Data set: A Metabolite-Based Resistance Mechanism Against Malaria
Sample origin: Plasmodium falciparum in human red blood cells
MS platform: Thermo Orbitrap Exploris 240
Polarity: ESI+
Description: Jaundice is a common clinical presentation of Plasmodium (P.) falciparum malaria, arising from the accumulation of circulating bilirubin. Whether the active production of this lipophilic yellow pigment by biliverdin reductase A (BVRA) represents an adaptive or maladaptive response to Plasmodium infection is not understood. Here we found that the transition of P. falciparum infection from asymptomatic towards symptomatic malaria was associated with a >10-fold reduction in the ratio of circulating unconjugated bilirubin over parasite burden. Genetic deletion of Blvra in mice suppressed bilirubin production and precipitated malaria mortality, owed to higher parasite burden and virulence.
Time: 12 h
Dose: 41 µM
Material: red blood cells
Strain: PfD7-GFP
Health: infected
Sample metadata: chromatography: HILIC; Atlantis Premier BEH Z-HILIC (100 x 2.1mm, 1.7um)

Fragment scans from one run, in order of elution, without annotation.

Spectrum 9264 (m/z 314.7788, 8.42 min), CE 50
53.633[49];
58.487[52];
66.594[50];
80.948[1000];
82.945[265];
91.067[51];
118.195[60];
162.310[51];
181.458[51];
253.705[52]

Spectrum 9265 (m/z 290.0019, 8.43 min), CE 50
58.954[1000];
80.723[827];
215.316[955]

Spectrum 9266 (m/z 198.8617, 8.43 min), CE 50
63.033[78];
74.096[250];
80.948[1000];
82.945[622];
161.829[84]

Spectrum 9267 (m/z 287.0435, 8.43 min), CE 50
73.957[452];
107.019[550];
180.080[1000];
193.096[440];
208.079[425];
248.885[442]

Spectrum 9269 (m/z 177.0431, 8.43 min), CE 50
40.407[892];
40.669[938];
124.285[1000];
166.794[970]

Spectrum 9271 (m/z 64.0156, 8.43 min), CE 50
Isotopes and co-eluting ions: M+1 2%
40.016[54];
41.647[54];
42.996[67];
43.051[57];
43.497[59];
43.574[65];
44.716[56];
44.742[56];
48.499[56];
49.204[58];
49.412[66];
52.084[58];
58.210[58];
60.535[54];
60.742[63];
61.172[55];
61.682[58];
64.016[1000]

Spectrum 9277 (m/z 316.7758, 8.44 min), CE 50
51.325[45];
57.797[59];
68.856[47];
70.684[50];
80.948[1000];
82.945[646];
84.466[46];
90.896[45];
91.525[48];
108.597[49];
109.594[55];
129.654[60];
131.557[52]

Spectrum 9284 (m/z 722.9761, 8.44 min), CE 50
80.948[1000];
254.825[388];
509.840[354];
720.671[354]

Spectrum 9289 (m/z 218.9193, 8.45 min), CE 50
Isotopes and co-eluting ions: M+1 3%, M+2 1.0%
82.945[1000];
90.976[222]

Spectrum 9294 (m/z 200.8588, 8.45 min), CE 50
55.252[137];
80.948[407];
82.945[1000];
91.654[161];
127.789[156]

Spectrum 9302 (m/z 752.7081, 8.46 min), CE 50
80.948[1000];
82.945[615];
90.977[442];
216.922[415];
226.952[361]

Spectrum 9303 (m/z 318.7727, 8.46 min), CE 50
50.810[315];
54.710[348];
59.174[336];
59.353[332];
80.948[512];
82.945[1000];
118.060[346];
184.598[319]

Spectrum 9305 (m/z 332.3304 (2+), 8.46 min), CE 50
80.948[133];
91.054[968];
240.268[297];
332.331[1000]

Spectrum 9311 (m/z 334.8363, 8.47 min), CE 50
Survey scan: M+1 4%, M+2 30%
72.924[60];
80.948[1000];
82.945[537];
90.977[219];
91.054[92];
92.058[64];
244.789[65]

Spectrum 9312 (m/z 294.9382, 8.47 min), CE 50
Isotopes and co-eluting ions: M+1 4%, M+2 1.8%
90.976[1000];
158.964[239]

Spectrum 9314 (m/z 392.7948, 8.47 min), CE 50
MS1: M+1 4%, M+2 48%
80.948[1000];
82.945[326];
90.977[90];
141.848[51];
198.862[58]

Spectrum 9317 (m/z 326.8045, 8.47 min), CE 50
52.452[247];
55.700[262];
60.133[267];
61.691[288];
80.948[904];
82.945[1000];
161.650[280];
230.073[314]

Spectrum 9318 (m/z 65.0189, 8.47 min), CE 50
43.244[890];
43.307[745];
43.555[1000];
44.045[949];
46.068[719];
46.540[851];
48.845[862];
49.155[800];
51.746[809];
53.511[706];
54.619[823];
55.753[749];
56.742[716];
57.309[721];
57.635[762];
58.196[799];
61.052[833];
63.025[667]

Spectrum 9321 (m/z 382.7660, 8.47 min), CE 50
80.948[1000];
88.895[183];
144.378[218];
185.914[268]

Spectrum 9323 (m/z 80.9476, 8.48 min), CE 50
80.948[1000]

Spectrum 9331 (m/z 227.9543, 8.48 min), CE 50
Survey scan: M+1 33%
90.977[1000];
91.980[480]

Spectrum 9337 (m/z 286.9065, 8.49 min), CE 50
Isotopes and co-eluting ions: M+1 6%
51.165[84];
54.956[82];
57.554[77];
82.945[1000];
90.977[317];
139.619[82]

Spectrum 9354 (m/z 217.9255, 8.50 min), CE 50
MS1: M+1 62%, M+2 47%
55.147[93];
60.567[101];
62.517[100];
63.916[80];
67.224[90];
80.948[1000];
91.980[109]

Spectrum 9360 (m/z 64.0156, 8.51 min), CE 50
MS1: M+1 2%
41.541[98];
64.016[1000]

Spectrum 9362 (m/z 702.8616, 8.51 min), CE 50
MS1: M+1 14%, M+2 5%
90.976[1000];
158.964[393];
226.951[876];
226.980[40]

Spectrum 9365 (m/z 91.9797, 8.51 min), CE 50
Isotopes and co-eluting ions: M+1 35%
44.369[1000];
73.331[908]

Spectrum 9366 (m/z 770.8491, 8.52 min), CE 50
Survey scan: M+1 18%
90.976[888];
158.964[404];
226.951[1000];
362.928[66]

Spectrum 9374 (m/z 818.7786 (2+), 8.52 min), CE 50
150.277[182];
158.964[236];
216.922[1000];
225.424[169];
226.952[750];
227.844[164];
227.873[161];
228.421[272];
342.871[231];
352.899[202];
355.436[168];
523.828[169];
1373.245[245]

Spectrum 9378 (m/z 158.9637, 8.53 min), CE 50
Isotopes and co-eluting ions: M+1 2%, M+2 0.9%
90.976[1000]

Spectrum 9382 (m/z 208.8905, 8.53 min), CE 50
74.079[297];
80.948[1000];
82.945[884];
92.013[283];
95.112[287]

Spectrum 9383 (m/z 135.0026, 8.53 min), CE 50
46.039[857];
54.041[877];
133.102[726];
135.003[1000]

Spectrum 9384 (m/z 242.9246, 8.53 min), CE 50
54.960[861];
58.290[881];
70.347[1000];
75.793[888];
109.593[934];
237.825[872]

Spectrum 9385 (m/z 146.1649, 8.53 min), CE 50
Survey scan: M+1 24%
58.065[123];
72.081[1000];
75.091[73];
112.112[213];
146.165[122]

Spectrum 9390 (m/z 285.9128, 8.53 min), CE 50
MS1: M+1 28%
51.617[779];
74.209[1000];
113.439[872];
116.677[746];
179.590[756]

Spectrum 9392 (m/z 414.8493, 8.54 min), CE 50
50.185[671];
82.945[1000];
98.297[604];
102.583[811];
191.579[723];
218.546[637];
228.424[901];
363.999[790]

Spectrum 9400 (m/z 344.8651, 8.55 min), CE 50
60.041[363];
80.948[938];
82.945[1000];
90.977[343];
122.941[305];
231.762[358]

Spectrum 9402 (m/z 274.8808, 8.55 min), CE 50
80.948[1000];
92.004[241];
94.067[238];
97.029[273];
174.164[248];
191.206[224]

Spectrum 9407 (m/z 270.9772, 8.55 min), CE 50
80.287[389];
90.485[437];
93.545[346];
101.783[353];
134.225[365];
135.003[1000];
209.571[341]

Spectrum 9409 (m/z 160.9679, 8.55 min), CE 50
75.437[1000];
114.160[979];
120.106[879]

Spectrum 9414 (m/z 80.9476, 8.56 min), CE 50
45.829[30];
57.216[24];
62.263[28];
80.948[1000]

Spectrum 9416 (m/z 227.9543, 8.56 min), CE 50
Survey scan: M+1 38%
90.977[1000];
91.980[507];
156.992[42]

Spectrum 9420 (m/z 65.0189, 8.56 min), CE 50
44.469[1000]

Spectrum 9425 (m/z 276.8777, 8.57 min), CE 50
67.382[958];
98.932[912];
100.045[1000];
110.700[854];
137.152[998]

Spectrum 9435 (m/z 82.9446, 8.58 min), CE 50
42.034[1000];
58.007[42];
82.945[341]

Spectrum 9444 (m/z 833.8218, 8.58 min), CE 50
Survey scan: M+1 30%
178.803[1000];
199.002[797];
220.049[873];
466.836[866];
525.920[885];
594.652[846]

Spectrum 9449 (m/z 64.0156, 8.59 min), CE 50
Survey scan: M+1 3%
41.010[120];
41.242[111];
42.684[104];
49.100[119];
64.016[1000]

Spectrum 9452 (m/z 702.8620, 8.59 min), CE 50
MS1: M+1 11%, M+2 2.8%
90.976[1000];
132.925[45];
158.964[461];
226.951[839];
305.271[61];
594.300[57]

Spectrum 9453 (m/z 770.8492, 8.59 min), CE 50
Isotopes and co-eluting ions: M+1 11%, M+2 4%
90.976[1000];
106.920[68];
158.964[553];
226.951[987];
282.045[75];
291.758[69];
362.925[72]

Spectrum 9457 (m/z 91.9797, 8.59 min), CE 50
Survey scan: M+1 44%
49.376[898];
56.815[989];
79.175[1000]

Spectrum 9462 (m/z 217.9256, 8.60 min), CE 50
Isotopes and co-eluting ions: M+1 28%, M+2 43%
52.072[893];
71.771[1000];
126.782[960]

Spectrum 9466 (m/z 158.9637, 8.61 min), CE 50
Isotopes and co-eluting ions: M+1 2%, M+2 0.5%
90.977[1000]

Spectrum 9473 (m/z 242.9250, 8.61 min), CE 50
112.324[735];
133.234[835];
141.505[845];
184.889[1000];
228.431[971]

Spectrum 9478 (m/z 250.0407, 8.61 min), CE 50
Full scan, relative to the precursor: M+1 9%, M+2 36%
135.079[379];
136.087[515];
172.863[248];
235.018[625];
250.042[1000]

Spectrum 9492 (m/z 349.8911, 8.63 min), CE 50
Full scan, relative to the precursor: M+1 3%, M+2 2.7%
52.800[277];
56.992[244];
60.507[234];
77.729[247];
90.977[1000];
94.548[228];
135.619[246];
151.428[237]

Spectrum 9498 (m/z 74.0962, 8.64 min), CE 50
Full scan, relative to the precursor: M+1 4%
46.065[98];
74.096[1000]

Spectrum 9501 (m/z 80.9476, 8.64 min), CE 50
52.585[214];
80.948[1000]

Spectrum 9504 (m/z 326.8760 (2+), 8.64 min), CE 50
83.195[563];
90.977[1000];
104.852[712];
112.183[593];
531.554[656];
594.812[555]

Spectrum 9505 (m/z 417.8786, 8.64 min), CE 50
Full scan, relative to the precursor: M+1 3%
74.049[452];
90.977[1000];
122.109[532];
155.143[405];
168.027[465];
218.221[454];
321.964[479]

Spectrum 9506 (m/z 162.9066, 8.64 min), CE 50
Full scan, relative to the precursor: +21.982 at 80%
41.826[892];
54.890[804];
59.025[812];
94.513[1000]

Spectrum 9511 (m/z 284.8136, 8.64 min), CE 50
80.948[1000];
228.419[909]
